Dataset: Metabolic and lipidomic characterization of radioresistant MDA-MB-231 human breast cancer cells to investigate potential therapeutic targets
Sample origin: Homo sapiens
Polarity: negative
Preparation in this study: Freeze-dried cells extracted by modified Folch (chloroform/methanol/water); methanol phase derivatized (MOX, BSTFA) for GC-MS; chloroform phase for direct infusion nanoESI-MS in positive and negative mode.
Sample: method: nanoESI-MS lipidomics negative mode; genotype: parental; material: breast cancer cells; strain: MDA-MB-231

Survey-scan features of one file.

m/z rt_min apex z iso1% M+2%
608.3 0.53 6.0e3 - - -
774.5 0.53 3.3e3 - - -
811.6 0.53 2.9e3 - - -
533.0 0.53 2.9e3 - - -
619.1 0.53 2.3e3 - - -
509.0 0.54 5.3e3 - - -
761.2 0.54 5.8e3 - - -
835.5 0.54 5.7e3 - - -
576.2 0.54 4.1e3 - - -
618.2 0.54 3.3e3 - - -
748.8 0.54 3.2e3 - - -
1087.3 0.54 2.3e3 - - -
565.8 0.54 5.9e3 - - -
595.2 0.54 5.4e3 - - -
597.0 0.54 3.7e3 - - -
844.3 0.54 3.3e3 - - -
835.1 0.54 2.4e3 - - -
556.3 0.54 2.3e3 - - -
608.2 0.54 6.2e3 - - -
606.9 0.54 4.6e3 - - -
615.2 0.54 3.3e3 - - -
510.4 0.54 3.0e3 - - -
666.2 0.54 2.4e3 - - -
608.6 0.54 5.6e3 - - -
808.6 0.54 5.3e3 - - -
578.1 0.54 5.1e3 - - -
776.6 0.54 3.9e3 - - -
1065.2 0.54 3.0e3 - - -
791.5 0.54 2.5e3 - - -
1059.0 0.54 2.5e3 1 71 -
601.2 0.54 2.4e3 - - -
887.4 0.55 4.8e3 - - -
595.9 0.55 4.0e3 - - -
836.5 0.55 4.0e3 1 55 -
559.8 0.55 3.8e3 - - -
883.6 0.55 3.1e3 - - -
750.6 0.55 2.3e3 - - -
807.8 0.55 6.0e3 - - -
511.0 0.55 5.1e3 - - -
762.4 0.55 3.3e3 - - -
588.3 0.55 3.1e3 - - -
616.9 0.55 3.0e3 - - -
1062.5 0.55 2.8e3 - - -
575.8 0.55 2.4e3 - - -
569.0 0.55 2.3e3 - - -
834.5 0.55 3.9e3 - - -
819.5 0.55 3.5e3 - - -
792.5 0.55 2.6e3 - - -
540.4 0.55 2.6e3 - - -
583.2 0.55 6.4e3 - - -
550.1 0.55 3.9e3 - - -
597.1 0.55 3.4e3 - - -
836.8 0.55 3.4e3 - - -
580.6 0.55 3.1e3 - - -
549.1 0.55 2.4e3 - - -
641.1 0.55 2.3e3 - - -
560.3 0.56 4.9e3 - - -
1040.5 0.56 3.5e3 - - -
810.9 0.56 2.9e3 - - -
618.3 0.56 2.9e3 - - -
614.8 0.56 2.7e3 - - -
1039.8 0.56 2.6e3 - - -
598.7 0.56 2.4e3 - - -
590.5 0.56 2.4e3 - - -
621.0 0.56 2.4e3 - - -
610.4 0.56 6.6e3 - - -
863.6 0.56 5.5e3 - - -
617.2 0.56 3.4e3 - - -
805.6 0.56 3.1e3 - - -
634.1 0.56 2.7e3 - - -
1039.1 0.56 2.6e3 - - -
533.6 0.56 2.4e3 - - -
607.2 0.56 4.3e3 - - -
611.6 0.56 4.3e3 - - -
540.2 0.56 3.7e3 - - -
576.1 0.56 3.7e3 - - -
569.3 0.56 3.2e3 1 56 -
747.7 0.56 5.5e3 - - -
592.2 0.56 4.9e3 - - -
614.1 0.56 3.8e3 - - -
626.2 0.56 3.3e3 - - -
1064.2 0.56 3.2e3 - - -
642.2 0.56 2.7e3 - - -
512.1 0.56 2.6e3 - - -
746.5 0.56 2.4e3 - - -
511.4 0.56 4.1e3 - - -
576.0 0.56 3.5e3 - - -
606.2 0.56 3.2e3 - - -
784.6 0.56 2.7e3 - - -
578.0 0.57 4.9e3 - - -
888.6 0.57 4.8e3 1 69 -
758.7 0.57 4.0e3 - - -
861.7 0.57 3.6e3 - - -
556.5 0.57 3.3e3 - - -
581.2 0.57 3.2e3 - - -
583.6 0.57 5.4e3 - - -
758.1 0.57 4.7e3 - - -
538.7 0.57 3.6e3 - - -
790.7 0.57 3.4e3 - - -
883.5 0.57 3.4e3 - - -
749.6 0.57 3.4e3 - - -
1066.3 0.57 3.0e3 - - -
1069.1 0.57 2.5e3 - - -
744.7 0.57 2.4e3 - - -
507.2 0.57 2.3e3 - - -
583.1 0.57 5.9e3 - - -
611.3 0.57 5.4e3 - - -
560.6 0.57 4.9e3 - - -
534.3 0.57 4.6e3 - - -
557.1 0.57 4.0e3 - - -
790.4 0.57 3.8e3 - - -
864.6 0.57 3.7e3 1 56 -
762.5 0.57 3.2e3 - - -
581.6 0.57 3.0e3 - - -
761.4 0.57 6.4e3 1 40 26
595.2 0.57 5.3e3 - - -
590.2 0.57 4.6e3 - - -
567.7 0.57 3.9e3 - - -
722.6 0.57 2.8e3 - - -
887.8 0.57 6.5e3 - - -
747.6 0.57 5.7e3 - - -
550.1 0.57 3.9e3 - - -
580.3 0.57 3.8e3 - - -
613.4 0.57 3.2e3 - - -
1064.7 0.57 2.8e3 - - -
837.5 0.57 2.6e3 - - -
812.5 0.57 2.5e3 1 66 -
623.0 0.57 2.4e3 - - -
635.0 0.57 2.3e3 - - -
807.9 0.58 6.2e3 - - -
561.6 0.58 5.5e3 - - -
818.4 0.58 4.6e3 - - -
806.5 0.58 3.2e3 - - -
633.1 0.58 3.2e3 - - -
598.4 0.58 3.0e3 - - -
592.8 0.58 3.0e3 - - -
883.6 0.58 2.9e3 1 63 -
550.4 0.58 2.9e3 - - -
1067.4 0.58 2.8e3 - - -
1042.5 0.58 2.6e3 - - -
718.6 0.58 4.8e3 - - -
807.2 0.58 4.4e3 - - -
818.6 0.58 3.6e3 - - -
837.9 0.58 2.3e3 - - -
785.2 0.58 6.3e3 - - -
809.0 0.58 5.5e3 - - -
551.2 0.58 3.5e3 - - -
577.1 0.58 2.9e3 - - -
666.3 0.58 2.8e3 - - -
631.8 0.58 2.7e3 - - -
784.0 0.58 3.7e3 - - -
533.2 0.58 2.9e3 - - -
1088.2 0.58 2.4e3 - - -
484.2 0.58 2.3e3 - - -
759.5 0.59 5.0e3 - - -
836.5 0.59 4.1e3 - - -
844.4 0.59 2.6e3 - - -
609.2 0.59 5.4e3 - - -
593.3 0.59 4.4e3 - - -
632.1 0.59 3.4e3 - - -
590.9 0.59 3.0e3 - - -
557.6 0.59 2.6e3 - - -
1012.6 0.59 2.5e3 1 68 -
784.7 0.59 5.0e3 - - -
535.7 0.59 4.5e3 - - -
592.1 0.59 4.4e3 - - -
611.6 0.59 3.5e3 - - -
600.8 0.59 2.4e3 - - -
812.3 0.59 2.4e3 - - -
538.5 0.59 4.4e3 - - -
551.2 0.59 3.3e3 - - -
1062.6 0.59 2.5e3 - - -
508.1 0.59 2.4e3 - - -
1062.0 0.59 2.4e3 - - -
536.4 0.59 6.3e3 - - -
863.6 0.59 6.0e3 - - -
509.0 0.59 5.9e3 - - -
568.2 0.59 5.5e3 - - -
833.6 0.59 3.9e3 - - -
588.3 0.59 3.8e3 - - -
789.8 0.59 3.3e3 - - -
533.7 0.59 3.0e3 - - -
776.7 0.59 2.7e3 - - -
538.7 0.60 3.8e3 - - -
861.7 0.60 3.8e3 1 59 -
1062.8 0.60 2.8e3 - - -
819.7 0.60 2.8e3 - - -
889.5 0.60 2.8e3 - - -
776.5 0.60 2.6e3 - - -
581.3 0.60 2.5e3 - - -
911.6 0.60 2.5e3 - - -
835.6 0.60 5.9e3 - - -
616.1 0.60 5.6e3 1 57 -
539.3 0.60 3.7e3 - - -
581.9 0.60 3.2e3 - - -
618.1 0.60 3.1e3 - - -
746.7 0.60 2.8e3 - - -
533.0 0.60 2.6e3 - - -
1067.8 0.60 2.6e3 - - -
641.2 0.60 2.5e3 - - -
1014.7 0.60 2.3e3 - - -
567.7 0.60 5.2e3 - - -
614.3 0.60 2.9e3 - - -
511.1 0.60 5.2e3 - - -
609.3 0.60 5.1e3 - - -
582.0 0.60 3.9e3 - - -
791.5 0.60 2.3e3 - - -
539.1 0.60 6.5e3 - - -
612.0 0.60 5.6e3 - - -
757.7 0.60 3.7e3 - - -
831.6 0.60 2.8e3 - - -
630.7 0.60 2.8e3 - - -
639.5 0.60 2.6e3 - - -
597.5 0.60 2.5e3 - - -
565.9 0.61 6.0e3 - - -
1013.8 0.61 2.7e3 - - -
593.4 0.61 2.6e3 - - -
566.4 0.61 6.0e3 - - -
748.7 0.61 4.2e3 - - -
550.3 0.61 3.6e3 - - -
833.9 0.61 2.8e3 - - -
1091.8 0.61 2.6e3 - - -
1084.8 0.61 2.5e3 - - -
778.5 0.61 2.4e3 - - -
818.4 0.61 4.2e3 - - -
639.9 0.61 3.5e3 - - -
552.0 0.61 2.8e3 - - -
748.6 0.61 5.0e3 - - -
861.6 0.61 4.1e3 1 67 -
611.8 0.61 3.9e3 - - -
580.2 0.61 3.6e3 - - -
864.6 0.61 3.4e3 1 51 -
1040.8 0.61 3.2e3 1 90 -
630.3 0.61 2.8e3 - - -
615.5 0.61 2.7e3 - - -
766.6 0.61 2.4e3 - - -
784.2 0.62 3.8e3 - - -
552.3 0.62 3.1e3 - - -
775.6 0.62 3.0e3 - - -
631.2 0.62 2.9e3 - - -
1040.7 0.62 2.6e3 - - -
1063.8 0.62 2.5e3 - - -
1064.2 0.62 2.4e3 - - -
889.6 0.62 2.3e3 1 80 -
808.2 0.62 5.7e3 - - -
812.0 0.62 2.3e3 - - -
760.6 0.62 6.6e3 - - -
591.4 0.62 4.2e3 - - -
789.7 0.62 4.2e3 - - -
540.2 0.62 3.2e3 - - -
864.8 0.62 3.0e3 - - -
580.8 0.62 2.9e3 - - -
635.1 0.62 2.5e3 - - -
1060.5 0.62 2.4e3 - - -
758.6 0.62 3.2e3 - - -
549.2 0.62 2.4e3 - - -
747.6 0.62 6.2e3 - - -
790.6 0.62 3.5e3 - - -
622.3 0.62 2.6e3 - - -
809.8 0.62 2.4e3 - - -
595.3 0.63 5.4e3 - - -
590.1 0.63 4.3e3 - - -
607.0 0.63 4.0e3 - - -
806.7 0.63 3.8e3 - - -
577.2 0.63 3.0e3 - - -
632.2 0.63 2.9e3 - - -
578.2 0.63 6.0e3 - - -
835.5 0.63 5.5e3 - - -
594.8 0.63 5.0e3 - - -
807.4 0.63 4.9e3 - - -
593.2 0.63 3.8e3 - - -
831.5 0.63 2.8e3 - - -
626.2 0.63 2.5e3 - - -
568.1 0.63 5.9e3 1 50 -
789.3 0.63 5.3e3 - - -
558.4 0.63 4.6e3 - - -
609.6 0.63 4.5e3 - - -
568.4 0.63 4.5e3 - - -
606.4 0.63 3.8e3 - - -
600.2 0.63 3.2e3 - - -
719.6 0.63 3.1e3 - - -
819.4 0.63 3.0e3 - - -
762.4 0.63 2.9e3 - - -
750.6 0.63 2.8e3 - - -
616.2 0.63 5.1e3 1 64 -
582.2 0.63 4.3e3 - - -
550.4 0.63 4.1e3 - - -
618.0 0.63 3.4e3 - - -
1062.7 0.63 2.7e3 - - -
885.0 0.63 2.4e3 - - -
764.5 0.63 2.4e3 - - -
790.4 0.63 4.9e3 - - -
567.3 0.63 4.7e3 - - -
550.1 0.63 4.1e3 - - -
888.6 0.63 3.7e3 - - -
809.9 0.63 3.5e3 - - -
773.6 0.63 2.8e3 - - -
615.0 0.64 3.1e3 - - -
722.6 0.64 3.0e3 - - -
552.1 0.64 2.8e3 - - -
639.9 0.64 2.8e3 - - -
640.2 0.64 2.8e3 - - -
811.5 0.64 2.7e3 - - -
512.2 0.64 2.6e3 - - -
608.4 0.64 5.7e3 - - -
612.8 0.64 3.9e3 - - -
861.5 0.64 3.4e3 - - -
607.7 0.64 3.1e3 - - -
774.6 0.64 2.5e3 - - -
1068.4 0.64 2.4e3 1 103 -
613.0 0.64 4.1e3 - - -
818.6 0.64 3.7e3 - - -
1041.6 0.64 3.3e3 - - -
757.8 0.64 3.1e3 - - -
619.2 0.64 2.5e3 - - -
610.9 0.64 5.1e3 - - -
606.8 0.64 4.3e3 - - -
610.2 0.65 6.4e3 - - -
596.2 0.65 6.0e3 - - -
534.2 0.65 4.3e3 - - -
579.7 0.65 2.6e3 - - -
616.1 0.65 5.9e3 - - -
761.4 0.65 5.0e3 - - -
759.3 0.65 5.0e3 - - -
538.5 0.65 4.4e3 - - -
836.4 0.65 4.0e3 - - -
576.1 0.65 3.6e3 - - -
614.1 0.65 3.5e3 - - -
832.6 0.65 3.2e3 - - -
1063.5 0.65 2.4e3 - - -
601.1 0.65 2.3e3 - - -
747.6 0.65 6.0e3 - - -
596.5 0.65 4.9e3 - - -
790.7 0.65 3.5e3 - - -
787.8 0.65 6.3e3 - - -
580.1 0.65 3.4e3 - - -
889.6 0.65 3.1e3 - - -
776.6 0.65 3.1e3 - - -
634.9 0.65 2.5e3 - - -
583.6 0.66 4.7e3 - - -
566.8 0.66 4.2e3 - - -
834.5 0.66 3.9e3 - - -
579.2 0.66 2.7e3 - - -
615.9 0.66 5.2e3 - - -
758.3 0.66 4.8e3 - - -
539.4 0.66 4.8e3 - - -
590.3 0.66 3.2e3 - - -
622.3 0.66 2.7e3 - - -
552.1 0.66 2.6e3 - - -
1042.7 0.66 2.3e3 - - -
863.6 0.66 5.5e3 - - -
784.1 0.66 4.0e3 - - -
551.1 0.66 3.6e3 - - -
1066.6 0.66 3.0e3 - - -
1041.2 0.66 2.4e3 - - -
593.8 0.66 6.4e3 - - -
759.6 0.66 4.4e3 - - -
569.2 0.66 3.6e3 - - -
805.7 0.66 3.4e3 - - -
549.2 0.66 2.6e3 - - -
567.1 0.66 4.2e3 - - -
757.7 0.66 2.8e3 - - -
507.0 0.66 2.7e3 - - -
750.6 0.66 2.4e3 - - -
1064.4 0.67 4.0e3 - - -
557.0 0.67 3.8e3 - - -
597.2 0.67 3.7e3 - - -
508.5 0.67 3.3e3 - - -
511.7 0.67 3.2e3 - - -
777.5 0.67 2.5e3 - - -
812.5 0.67 2.4e3 - - -
886.6 0.67 5.2e3 - - -
511.1 0.67 5.1e3 - - -
595.7 0.67 3.9e3 - - -
593.5 0.67 3.6e3 - - -
576.3 0.67 3.3e3 - - -
581.3 0.67 2.8e3 - - -
590.9 0.67 2.8e3 - - -
774.4 0.67 2.8e3 1 54 -
818.9 0.67 2.7e3 - - -
747.6 0.67 6.2e3 - - -
590.1 0.67 4.1e3 - - -
510.3 0.67 3.7e3 - - -
631.0 0.67 2.6e3 - - -
614.9 0.67 2.6e3 - - -
540.4 0.67 2.6e3 - - -
558.9 0.67 6.6e3 - - -
595.6 0.67 4.6e3 - - -
1066.2 0.67 2.8e3 - - -
598.2 0.67 2.7e3 - - -
592.1 0.67 5.4e3 - - -
615.5 0.67 3.5e3 - - -
510.1 0.67 3.5e3 - - -
789.8 0.67 3.3e3 - - -
1038.6 0.67 3.2e3 - - -
773.6 0.67 2.8e3 - - -
1065.8 0.67 2.7e3 - - -
819.5 0.67 2.7e3 1 79 -
588.0 0.68 5.2e3 - - -
617.6 0.68 2.4e3 - - -
